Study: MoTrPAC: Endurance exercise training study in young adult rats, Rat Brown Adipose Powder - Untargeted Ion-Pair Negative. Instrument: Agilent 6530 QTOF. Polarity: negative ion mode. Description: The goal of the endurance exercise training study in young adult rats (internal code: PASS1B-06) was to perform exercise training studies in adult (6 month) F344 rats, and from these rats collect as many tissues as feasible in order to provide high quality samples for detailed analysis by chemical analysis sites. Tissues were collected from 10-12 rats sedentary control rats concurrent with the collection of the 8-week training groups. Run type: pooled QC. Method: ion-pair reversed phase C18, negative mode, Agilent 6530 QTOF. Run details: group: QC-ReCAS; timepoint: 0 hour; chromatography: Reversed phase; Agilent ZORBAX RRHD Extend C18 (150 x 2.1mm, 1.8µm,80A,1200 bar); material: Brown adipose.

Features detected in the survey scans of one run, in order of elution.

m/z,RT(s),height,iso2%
1179.004,856,3.3e3,105
1054.998,856,3.3e3,-
1159.000,856,3.2e3,-
1046.010,856,3.1e3,-
1003.996,856,3.1e3,-
1069.005,856,3.0e3,-
1058.995,856,2.8e3,-
1018.992,856,2.7e3,-
921.998,856,2.2e3,79
896.952,856,2.2e3,-
954.210,856,2.0e3,-
542.293,856,1.9e3,-
907.997,856,1.8e3,-
914.004,856,1.7e3,-
434.268,857,5.3e3,-
1168.999,857,3.4e3,-
1082.997,857,3.3e3,-
1146.999,857,3.2e3,-
1140.999,857,3.1e3,-
1068.992,857,3.1e3,-
494.268,857,2.9e3,-
402.281,857,2.7e3,-
939.998,857,2.7e3,-
1016.992,857,2.7e3,-
960.991,857,2.6e3,-
937.996,857,2.4e3,-
912.986,857,2.3e3,-
352.230,857,2.1e3,-
943.999,857,2.1e3,-
926.987,857,2.0e3,-
1114.985,858,3.9e3,-
1106.006,858,3.6e3,-
1116.009,858,3.4e3,-
1036.005,858,3.4e3,-
1151.004,858,3.4e3,-
1126.008,858,3.4e3,-
1032.006,858,3.4e3,-
1028.001,858,3.3e3,-
1060.995,858,2.9e3,-
1076.994,858,2.8e3,-
1048.010,858,2.8e3,-
910.962,858,2.7e3,-
1048.996,858,2.7e3,-
948.000,858,2.5e3,-
1000.001,858,2.5e3,-
541.372,858,2.2e3,-
930.984,858,2.1e3,-
968.986,858,2.0e3,-
1037.989,859,6.6e3,-
329.192,859,3.9e3,-
1100.011,859,3.5e3,-
456.288,859,3.5e3,-
1132.013,859,3.5e3,-
1072.995,859,3.3e3,-
1184.010,859,3.2e3,-
1112.010,859,3.2e3,-
918.983,859,3.1e3,55
1034.001,859,3.0e3,-
1097.000,859,3.0e3,-
1050.999,859,3.0e3,-
1064.991,859,2.9e3,-
986.002,859,2.7e3,-
966.000,859,2.7e3,-
1020.008,859,2.6e3,-
916.999,859,1.8e3,-
905.996,859,1.8e3,-
391.270,860,4.6e3,-
451.286,860,4.5e3,-
266.201,860,4.4e3,-
1070.003,860,3.6e3,-
1066.003,860,3.5e3,-
1176.012,860,3.4e3,-
1022.000,860,3.3e3,-
1166.009,860,3.3e3,-
1104.012,860,3.1e3,-
1086.009,860,3.1e3,-
1058.002,860,3.0e3,-
1136.999,860,2.9e3,-
992.000,860,2.9e3,-
498.276,860,2.5e3,-
392.273,860,2.4e3,-
945.997,860,2.3e3,-
949.996,860,2.3e3,-
468.265,860,2.3e3,-
933.998,860,2.2e3,-
927.994,860,2.2e3,-
898.985,860,2.0e3,-
811.971,860,1.9e3,-
883.996,860,1.8e3,-
932.985,860,1.8e3,-
485.258,860,1.8e3,-
1048.000,861,3.9e3,-
1054.005,861,3.6e3,-
1170.012,861,3.4e3,-
1078.006,861,3.4e3,-
1094.008,861,3.2e3,-
1198.012,861,3.2e3,-
1014.000,861,3.1e3,-
1130.008,861,3.0e3,-
293.201,861,3.0e3,-
